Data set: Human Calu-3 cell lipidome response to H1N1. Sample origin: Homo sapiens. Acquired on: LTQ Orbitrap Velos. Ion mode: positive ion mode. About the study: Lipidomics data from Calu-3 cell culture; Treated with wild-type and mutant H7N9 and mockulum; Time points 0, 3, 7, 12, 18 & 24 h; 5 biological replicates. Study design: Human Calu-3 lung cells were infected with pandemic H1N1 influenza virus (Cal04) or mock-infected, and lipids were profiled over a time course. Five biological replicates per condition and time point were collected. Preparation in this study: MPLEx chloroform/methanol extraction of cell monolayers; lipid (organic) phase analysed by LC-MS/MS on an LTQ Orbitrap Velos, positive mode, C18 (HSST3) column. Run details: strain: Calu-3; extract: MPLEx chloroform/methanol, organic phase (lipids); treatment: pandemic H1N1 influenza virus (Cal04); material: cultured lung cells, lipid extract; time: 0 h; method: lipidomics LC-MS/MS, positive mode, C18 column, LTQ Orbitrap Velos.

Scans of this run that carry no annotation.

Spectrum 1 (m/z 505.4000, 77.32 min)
(221.2306, 3);(283.1018, 5);(297.3528, 4);(361.4154, 3);(365.3775, 3);(375.4222, 5);(378.0706, 3);(401.1382, 5);(411.2266, 10);(428.2737, 4);(431.4417, 3);(433.4145, 4);(443.2200, 3);(445.3680, 33);(446.4253, 9);(447.3024, 17);(459.4029, 8);(460.2429, 4);(461.4460, 6);(462.3137, 8);(463.3241, 9);(469.2794, 16);(478.2994, 3);(487.3974, 100);(488.3274, 38);(489.2312, 8);(496.3448, 8);(497.0568, 21)

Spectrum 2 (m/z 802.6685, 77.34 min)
(183.9987, 100);(510.6007, 2);(545.6155, 2);(781.3977, 3);(784.2861, 7);(785.0699, 7)

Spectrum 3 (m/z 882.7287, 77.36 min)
(184.0320, 100);(184.9261, 4);(385.0958, 4);(504.4444, 7);(557.4235, 4);(590.3860, 4);(614.5909, 13);(616.4656, 6);(643.2848, 4);(693.5685, 5);(702.8521, 7);(713.4758, 4);(770.1329, 7);(770.8568, 13);(791.7900, 4);(797.7036, 4);(800.7881, 7);(821.1547, 14);(822.4701, 19);(823.6774, 44);(824.6566, 6);(838.6401, 5);(846.7738, 9);(851.1068, 4);(864.7703, 36);(865.5956, 17);(866.5913, 7);(870.4886, 8)

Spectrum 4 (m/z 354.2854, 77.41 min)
(103.0438, 100);(111.1057, 3);(156.9577, 3);(164.1422, 5);(175.0503, 69);(208.2297, 3);(223.0289, 6);(228.2296, 3);(253.9989, 2);(256.2746, 8);(266.0965, 5);(267.0317, 18);(276.3066, 5);(282.2900, 3);(283.9695, 3);(290.1562, 3);(294.1588, 11);(295.0054, 9);(296.1520, 13);(308.1996, 6);(311.1374, 3);(312.1837, 11);(313.1302, 5);(318.2316, 9);(319.2759, 5);(336.2049, 41);(337.2184, 56);(339.0414, 4)

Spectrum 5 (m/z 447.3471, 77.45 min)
(141.0718, 57);(148.9828, 3);(287.7961, 2);(289.1079, 100);(307.1773, 25);(386.9779, 2);(429.5035, 4)

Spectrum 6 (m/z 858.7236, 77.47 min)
(183.9756, 100);(185.0418, 23);(186.0215, 7);(339.2918, 3);(476.5303, 4);(504.5255, 2);(559.2490, 3);(567.7605, 2);(572.3829, 3);(602.3173, 4);(606.1879, 2);(618.4897, 3);(650.6245, 3);(673.6754, 3);(688.6276, 3);(691.7721, 2);(764.1415, 4);(772.4357, 2);(798.7437, 8);(799.8289, 5);(800.8661, 3);(822.4532, 2);(823.7402, 2);(826.7841, 2);(827.7135, 3);(840.7150, 22);(841.6146, 29);(849.4977, 4)

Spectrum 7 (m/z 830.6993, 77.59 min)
(183.9895, 100);(812.6796, 3)

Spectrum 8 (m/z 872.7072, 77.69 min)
(184.1018, 100);(309.3406, 4);(464.4228, 4);(490.4943, 8);(492.3701, 8);(575.6033, 13);(595.4818, 4);(641.6195, 5);(677.9215, 6);(687.7673, 11);(735.7886, 3);(743.5288, 3);(794.8102, 4);(796.5433, 5);(812.9199, 13);(813.6553, 12);(814.9644, 12);(834.5936, 6);(836.4506, 7);(837.4171, 10);(838.7047, 6);(845.0994, 6);(847.0925, 6);(854.1193, 13);(855.0057, 38);(855.6281, 67);(864.0250, 3);(864.8894, 5)

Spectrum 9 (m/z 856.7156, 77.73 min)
(183.9710, 100);(592.5081, 3);(838.6293, 3);(839.6180, 2)

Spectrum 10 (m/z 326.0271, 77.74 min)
(233.1585, 5);(264.9391, 4);(265.9485, 100);(266.9482, 38);(268.0962, 3);(270.1593, 2);(307.1938, 11);(308.1704, 7);(309.1487, 5)

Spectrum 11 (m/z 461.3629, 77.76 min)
(99.0947, 8);(125.0955, 8);(141.1239, 34);(191.0333, 6);(210.1957, 6);(287.2452, 6);(289.1011, 58);(303.2078, 20);(307.3103, 7);(321.2387, 29);(328.3693, 8);(385.2823, 10);(386.9071, 9);(388.4771, 7);(397.1830, 6);(401.2784, 60);(402.4724, 15);(403.2370, 78);(404.2372, 7);(405.1829, 21);(415.3181, 12);(418.2603, 7);(426.2009, 6);(433.4739, 7);(443.2218, 100);(444.2337, 56);(452.6891, 10);(459.2941, 10)

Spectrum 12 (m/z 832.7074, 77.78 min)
(184.0047, 100);(185.0407, 13);(186.0002, 9);(288.1935, 2);(355.0055, 19);(503.2253, 5);(561.6099, 6);(563.8685, 3);(588.4795, 2);(630.5536, 3);(706.7238, 4);(719.6204, 2);(758.8295, 2);(771.2305, 4);(772.5994, 8);(773.5822, 5);(790.5956, 2);(801.7213, 2);(805.3370, 2);(814.9027, 19)

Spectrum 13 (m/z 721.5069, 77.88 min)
(183.9650, 100);(185.0218, 10);(295.1809, 5);(465.1769, 6);(532.2794, 5);(537.3760, 9);(581.4794, 5);(585.3848, 6);(594.3506, 7);(595.5225, 12);(597.4172, 5);(601.5797, 5);(619.3938, 4);(623.3777, 4);(647.4478, 8);(648.7656, 4);(652.7919, 4);(661.3932, 23);(663.0111, 9);(663.9517, 5);(673.0310, 4);(675.4653, 7);(679.1931, 4);(689.7045, 4);(694.1583, 6);(702.6798, 17);(703.5876, 49);(704.4825, 10)

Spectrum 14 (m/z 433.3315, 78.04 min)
(98.9842, 100);(208.9528, 21);(210.9499, 29);(212.9466, 3);(320.9191, 4);(322.9159, 3)

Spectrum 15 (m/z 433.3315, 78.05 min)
(208.9385, 9);(210.8679, 10);(275.0807, 3);(289.1180, 3);(318.8878, 11);(320.8810, 100);(321.8913, 5);(322.8865, 82);(373.0661, 4);(375.1285, 3);(415.2351, 9);(416.3198, 6)

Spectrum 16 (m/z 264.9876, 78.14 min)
(207.0030, 3);(221.9924, 8);(222.9763, 100);(223.9779, 53);(224.9786, 19);(241.9872, 2);(247.9716, 4);(264.9866, 76)

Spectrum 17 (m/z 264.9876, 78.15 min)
(121.1538, 4);(134.0863, 4);(135.1791, 6);(149.1581, 5);(151.1365, 5);(163.1861, 7);(168.1614, 3);(175.2190, 9);(177.1497, 4);(180.1490, 4);(181.0984, 14);(187.0827, 5);(189.1559, 5);(195.0617, 9);(201.0633, 13);(204.1696, 7);(205.0759, 23);(206.1245, 12);(207.1254, 9);(219.1844, 21);(223.0067, 5);(229.2153, 5);(233.1545, 5);(235.0241, 6);(236.1396, 11);(246.1406, 27);(247.2253, 100);(247.9954, 11)

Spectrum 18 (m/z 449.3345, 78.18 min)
(137.0100, 6);(141.0687, 12);(142.1408, 13);(253.1221, 5);(289.0965, 14);(290.2024, 11);(291.1402, 24);(305.3124, 5);(308.1097, 4);(309.2796, 6);(365.2117, 4);(366.9845, 4);(377.1723, 6);(386.0331, 4);(389.1376, 62);(390.0987, 15);(391.1119, 55);(392.2782, 4);(393.1796, 5);(399.8175, 4);(403.2526, 6);(406.1630, 12);(407.1924, 11);(408.2668, 6);(413.3031, 5);(431.3165, 100);(432.2154, 33);(433.1834, 9)

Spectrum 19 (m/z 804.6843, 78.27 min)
(184.0094, 100);(186.0371, 4);(591.4011, 9);(744.7135, 2);(768.7100, 4);(786.7106, 8);(787.6311, 8);(788.3933, 3);(796.3529, 2)

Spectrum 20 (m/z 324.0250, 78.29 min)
(152.1023, 2);(162.1462, 3);(201.2232, 2);(207.1980, 3);(217.9793, 4);(220.9265, 3);(226.2509, 6);(248.1540, 2);(261.8497, 2);(263.1790, 4);(263.9755, 100);(265.0200, 40);(278.1303, 3);(281.3076, 4);(294.1048, 3);(296.1987, 2);(305.1588, 12);(306.3810, 18);(307.2982, 3)

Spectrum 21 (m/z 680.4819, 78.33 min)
(291.3154, 9);(325.2747, 7);(402.1041, 12);(424.4903, 10);(428.1977, 6);(507.6870, 13);(544.4563, 10);(552.3437, 7);(565.3500, 6);(584.3505, 15);(592.3215, 8);(603.3196, 6);(606.4423, 6);(620.0756, 28);(622.0487, 17);(624.4478, 51);(635.0310, 8);(635.8546, 15);(645.1553, 6);(648.4166, 10);(653.2408, 6);(657.5024, 8);(658.8132, 6);(661.8471, 33);(662.5547, 100);(663.5239, 91);(664.4483, 6);(675.9339, 6)

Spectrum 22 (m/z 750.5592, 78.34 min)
(184.0729, 100);(185.0767, 19);(186.0774, 9);(314.9048, 2);(316.9017, 5);(342.6904, 2);(361.2762, 4);(387.2884, 8);(398.9933, 11);(399.9964, 12);(400.9965, 25)

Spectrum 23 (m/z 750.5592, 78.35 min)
(184.0629, 69);(185.0477, 33);(186.0656, 10);(266.3033, 8);(364.3164, 37);(365.3484, 10);(387.3459, 32);(390.3218, 71);(459.3960, 7);(559.7284, 7);(564.6595, 8);(565.6649, 14);(604.4465, 7);(653.5308, 7);(665.3317, 9);(687.4147, 8);(689.8544, 25);(690.9323, 23);(692.0303, 72);(692.9069, 11);(705.7117, 14);(707.4552, 23);(714.4066, 23);(715.6995, 13);(718.5671, 11);(732.4385, 100);(733.5712, 33);(741.5212, 15)

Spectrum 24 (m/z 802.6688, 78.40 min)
(183.9866, 100);(185.0064, 2);(661.6488, 2);(717.8447, 3);(784.6653, 6);(785.7523, 5)

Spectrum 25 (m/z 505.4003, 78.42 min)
(221.0972, 5);(283.1146, 4);(361.3038, 4);(364.7782, 4);(377.2520, 4);(387.1982, 4);(388.8459, 4);(411.4735, 3);(417.3206, 4);(429.3898, 5);(431.2481, 4);(434.3521, 4);(445.2920, 35);(446.2003, 4);(447.2251, 21);(448.2747, 5);(451.3023, 5);(459.1764, 14);(461.5194, 6);(462.4976, 6);(463.2484, 4);(469.3754, 7);(487.3229, 100);(488.2371, 38);(489.1558, 5);(495.9117, 5);(496.8759, 26);(497.4910, 4)

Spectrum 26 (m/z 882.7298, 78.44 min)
(184.0107, 100);(554.5140, 3);(590.6101, 4);(600.6365, 12);(614.4299, 3);(616.2895, 6);(625.6886, 6);(653.9756, 5);(697.3767, 9);(699.9059, 4);(729.8795, 5);(763.3326, 3);(778.6520, 3);(795.3560, 3);(797.3854, 5);(798.0051, 4);(800.5603, 4);(822.0952, 6);(822.7754, 16);(823.7227, 24);(824.6991, 22);(838.4580, 4);(840.9576, 3);(848.0166, 4);(852.2097, 3);(858.8596, 5);(864.6315, 20);(865.5876, 8)

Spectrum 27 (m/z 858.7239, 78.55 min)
(183.9402, 100);(184.9728, 15);(186.1037, 8);(504.4830, 3);(672.5222, 2);(673.4335, 2);(688.5947, 2);(697.6979, 3);(717.7882, 6);(740.0248, 2);(746.9791, 4);(770.0240, 4);(797.9429, 2);(798.6644, 7);(800.5507, 3);(814.4620, 5);(818.3187, 2);(837.8859, 3);(839.6049, 6);(840.9165, 24);(841.6740, 30);(842.7211, 3);(849.1760, 3)

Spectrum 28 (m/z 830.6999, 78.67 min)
(183.9935, 100);(185.0047, 2);(812.7700, 3)

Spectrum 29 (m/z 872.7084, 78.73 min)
(183.9975, 100);(464.4189, 13);(465.3781, 3);(478.4097, 3);(492.3501, 16);(493.3219, 3);(573.6002, 8);(575.6636, 9);(599.6540, 6);(608.5359, 3);(680.4369, 3);(687.8120, 5);(738.6211, 3);(748.4855, 4);(754.4845, 3);(770.3435, 4);(812.2732, 8);(813.0256, 6);(813.8131, 12);(814.6456, 10);(821.7827, 5);(831.0223, 4);(836.8336, 4);(837.8793, 5);(850.4658, 3);(854.6263, 25);(855.6991, 34);(856.5072, 6)

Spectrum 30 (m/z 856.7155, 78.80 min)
(183.9929, 100);(592.6420, 2);(673.7048, 2);(838.1979, 2);(838.9349, 2)

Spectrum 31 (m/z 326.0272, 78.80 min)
(222.9938, 4);(223.9781, 8);(224.9788, 47);(248.9733, 2);(266.0057, 40);(266.9893, 100)

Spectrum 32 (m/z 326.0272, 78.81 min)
(233.1632, 6);(264.9974, 6);(265.9904, 100);(266.9967, 40);(268.0713, 3);(280.2801, 2);(290.2778, 2);(307.2650, 6);(308.2383, 13);(309.2574, 3)

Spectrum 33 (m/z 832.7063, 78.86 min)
(184.0057, 100);(185.0685, 29);(186.0463, 14);(284.0913, 4);(355.1859, 15);(427.2211, 3);(503.1772, 4);(505.3964, 3);(524.1132, 4);(547.3104, 4);(561.7498, 4);(577.1921, 10);(593.3939, 4);(604.5626, 4);(649.5839, 6);(652.8643, 3);(688.5497, 4);(706.6790, 5);(772.4081, 4);(773.7029, 3);(774.6654, 12);(788.4252, 3);(794.2543, 3);(796.0045, 4);(796.7781, 5);(799.8583, 4);(814.3903, 13);(815.5212, 22)

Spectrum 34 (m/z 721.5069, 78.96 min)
(183.9960, 100);(185.0513, 10);(381.6570, 6);(397.1966, 8);(411.2924, 7);(483.3098, 6);(497.4608, 5);(537.4475, 8);(538.4722, 7);(580.2441, 5);(594.5914, 9);(595.5444, 14);(617.7301, 5);(633.5861, 6);(636.1393, 10);(659.7830, 8);(661.3801, 49);(663.3608, 21);(675.4908, 5);(676.7096, 15);(677.6180, 12);(685.4133, 12);(686.4097, 14);(689.3229, 5);(690.9613, 11);(703.3871, 57);(704.2886, 33);(704.9730, 6)

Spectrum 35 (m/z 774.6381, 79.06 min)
(184.0025, 100);(508.7720, 2);(510.4991, 2);(531.5315, 2);(633.8149, 2);(714.5977, 3);(731.5563, 6);(746.9008, 3);(756.5060, 8);(757.6252, 6)

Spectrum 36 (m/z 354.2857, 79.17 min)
(103.0444, 98);(113.0610, 6);(164.1670, 5);(175.1446, 100);(181.1989, 5);(255.0787, 5);(266.3094, 7);(267.0402, 33);(270.1044, 5);(277.1078, 10);(278.2160, 6);(280.2107, 7);(284.2385, 5);(288.2609, 5);(293.0251, 8);(294.1364, 27);(295.0647, 24);(296.0658, 14);(301.2163, 6);(308.3065, 5);(310.1115, 8);(311.1373, 8);(312.0018, 6);(318.3005, 6);(322.1646, 5);(336.2207, 93);(337.3638, 86);(351.1240, 5)

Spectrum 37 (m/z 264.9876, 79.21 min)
(207.0029, 3);(221.9925, 8);(222.9765, 100);(223.9780, 50);(224.9787, 17);(241.9876, 2);(247.9719, 4);(264.9869, 76)

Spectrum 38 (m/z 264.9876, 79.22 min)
(138.1627, 5);(148.1907, 3);(149.0560, 11);(151.1600, 4);(162.1614, 4);(177.1856, 6);(181.0526, 21);(192.1200, 2);(195.1103, 4);(204.1347, 7);(205.0544, 16);(206.1183, 5);(207.0047, 13);(218.8900, 8);(221.2087, 4);(222.1698, 3);(223.2484, 4);(229.1388, 10);(237.1183, 8);(246.1671, 3);(247.1378, 100);(248.1507, 4);(249.0042, 2)

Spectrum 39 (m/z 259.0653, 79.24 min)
(97.0547, 6);(113.1050, 11);(147.0862, 8);(149.0351, 10);(156.9461, 17);(159.0438, 31);(163.1089, 13);(171.0276, 9);(172.9250, 10);(175.1367, 31);(177.0443, 13);(183.0965, 9);(185.0491, 12);(199.1913, 52);(200.0630, 10);(200.9670, 23);(203.0849, 34);(213.1829, 28);(214.2155, 12);(215.0907, 17);(217.1531, 63);(224.1506, 8);(227.0271, 11);(230.1759, 24);(231.2139, 12);(240.1953, 9);(241.2064, 100);(242.2074, 44)

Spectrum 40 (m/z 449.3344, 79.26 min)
(111.1098, 5);(179.0448, 14);(267.1549, 6);(289.1290, 19);(290.1540, 43);(291.1671, 29);(309.1734, 14);(335.0537, 6);(361.3539, 7);(386.4010, 6);(388.4299, 22);(389.1283, 73);(390.1156, 30);(391.0373, 55);(392.1089, 15);(393.2089, 13);(405.1820, 10);(406.0923, 24);(407.0530, 10);(408.0961, 7);(413.3967, 12);(417.3055, 10);(429.1356, 6);(431.3671, 100);(432.2822, 44);(433.1582, 16);(440.2296, 7);(441.2267, 6)

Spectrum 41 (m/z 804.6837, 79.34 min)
(183.9876, 100);(185.0784, 8);(547.3106, 5);(591.4153, 7);(663.6482, 4);(744.8644, 6);(745.6288, 3);(746.4969, 4);(769.7096, 2);(786.5735, 14);(787.6405, 11);(788.8240, 2);(798.7220, 4)

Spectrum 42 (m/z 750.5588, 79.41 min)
(95.0859, 2);(184.0730, 100);(185.0765, 22);(186.0778, 6);(316.9042, 3);(361.2727, 3);(387.2882, 6);(390.2713, 3);(398.9942, 9);(399.9948, 8);(400.9964, 20)

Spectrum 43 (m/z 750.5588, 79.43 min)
(184.0631, 100);(185.0857, 12);(361.3676, 8);(364.2832, 46);(387.0035, 9);(390.2014, 34);(392.3804, 11);(493.5094, 9);(562.4326, 8);(604.0375, 8);(609.7463, 9);(634.4908, 10);(663.3757, 9);(665.2666, 9);(687.6404, 9);(690.2335, 39);(691.1323, 17);(691.9857, 76);(692.9811, 14);(693.6958, 8);(704.2589, 15);(706.5239, 8);(707.5770, 12);(714.5027, 18);(715.5756, 15);(722.7595, 9);(732.3215, 93);(733.3203, 39)

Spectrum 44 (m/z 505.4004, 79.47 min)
(221.0528, 3);(235.1663, 5);(291.1452, 3);(331.2782, 3);(377.4133, 3);(380.6807, 4);(389.2278, 4);(411.2519, 4);(417.2991, 10);(421.2064, 4);(428.3565, 3);(435.2424, 3);(443.1760, 3);(445.1298, 36);(446.2269, 5);(447.2414, 16);(459.2679, 7);(460.2574, 3);(461.4717, 5);(463.1980, 13);(469.4109, 7);(470.3956, 5);(473.3644, 4);(483.1293, 3);(487.3326, 100);(488.2968, 35);(489.1626, 4);(496.7790, 7)

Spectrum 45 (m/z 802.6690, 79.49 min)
(184.0002, 100);(538.5453, 2);(742.6892, 5);(759.3911, 3);(784.7104, 9);(785.5922, 4)

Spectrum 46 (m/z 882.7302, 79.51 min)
(183.9809, 100);(185.0748, 3);(322.2097, 3);(442.2716, 4);(468.3574, 3);(572.3644, 3);(588.5607, 3);(600.5690, 5);(614.4968, 4);(626.6048, 5);(697.3905, 8);(699.9363, 4);(703.1396, 4);(748.3943, 3);(784.8467, 4);(788.1169, 6);(797.5520, 9);(822.6388, 16);(823.7594, 35);(824.6689, 10);(844.8899, 6);(850.1750, 3);(861.2181, 5);(864.3369, 17);(865.1815, 16);(865.9591, 6);(870.6514, 6);(873.3163, 4)

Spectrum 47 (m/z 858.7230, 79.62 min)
(183.9732, 100);(184.9490, 19);(186.0697, 7);(498.6090, 2);(551.4204, 2);(601.7488, 4);(602.6172, 3);(656.5899, 2);(675.7849, 3);(771.6208, 2);(784.7800, 2);(788.6200, 2);(798.5742, 5);(799.3833, 4);(814.3724, 3);(823.1997, 9);(826.6000, 4);(832.0688, 2);(840.1765, 8);(840.8293, 11);(841.6093, 30);(850.1464, 5);(852.9810, 4)

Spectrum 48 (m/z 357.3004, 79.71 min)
(133.0208, 6);(161.1784, 4);(213.1608, 4);(223.2780, 2);(227.1844, 3);(249.3106, 2);(261.0098, 3);(265.1560, 4);(267.0866, 4);(269.0915, 6);(279.0857, 3);(283.9062, 3);(297.2158, 25);(298.0625, 4);(299.1729, 3);(300.1900, 2);(301.2036, 5);(311.2516, 3);(313.1795, 3);(315.2969, 16);(316.0870, 4);(319.1931, 3);(321.2125, 5);(327.1862, 6);(329.3102, 3);(339.3210, 47);(340.1830, 10);(357.3024, 100)

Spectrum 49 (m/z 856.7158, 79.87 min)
(183.9526, 100);(592.6063, 3);(798.0979, 3);(839.1168, 5)

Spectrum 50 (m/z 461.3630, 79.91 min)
(141.1398, 44);(155.1282, 43);(178.0658, 10);(279.2673, 8);(289.1595, 70);(303.2025, 56);(307.2052, 29);(311.1601, 7);(321.2419, 21);(329.1484, 15);(375.1920, 8);(376.1989, 8);(381.2300, 8);(401.1136, 53);(402.1331, 23);(403.3183, 63);(404.2272, 11);(405.3197, 22);(415.4220, 11);(417.3344, 8);(418.3972, 13);(419.2402, 13);(425.2768, 27);(443.3638, 100);(444.2608, 78);(445.2713, 16);(452.4414, 25);(459.2173, 13)

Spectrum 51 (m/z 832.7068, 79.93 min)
(183.9726, 100);(185.0050, 23);(186.0212, 6);(355.0873, 9);(503.2416, 2);(538.7412, 3);(550.4452, 2);(555.5828, 3);(576.6509, 6);(579.2784, 2);(632.9874, 2);(647.7020, 3);(659.6366, 3);(665.4208, 3);(690.6550, 5);(691.8630, 2);(720.7017, 2);(726.1881, 2);(747.0338, 4);(771.0266, 2);(772.6505, 6);(773.4713, 5);(774.4634, 4);(775.3309, 4);(797.0328, 4);(814.5878, 15);(815.2540, 3);(815.9139, 10)
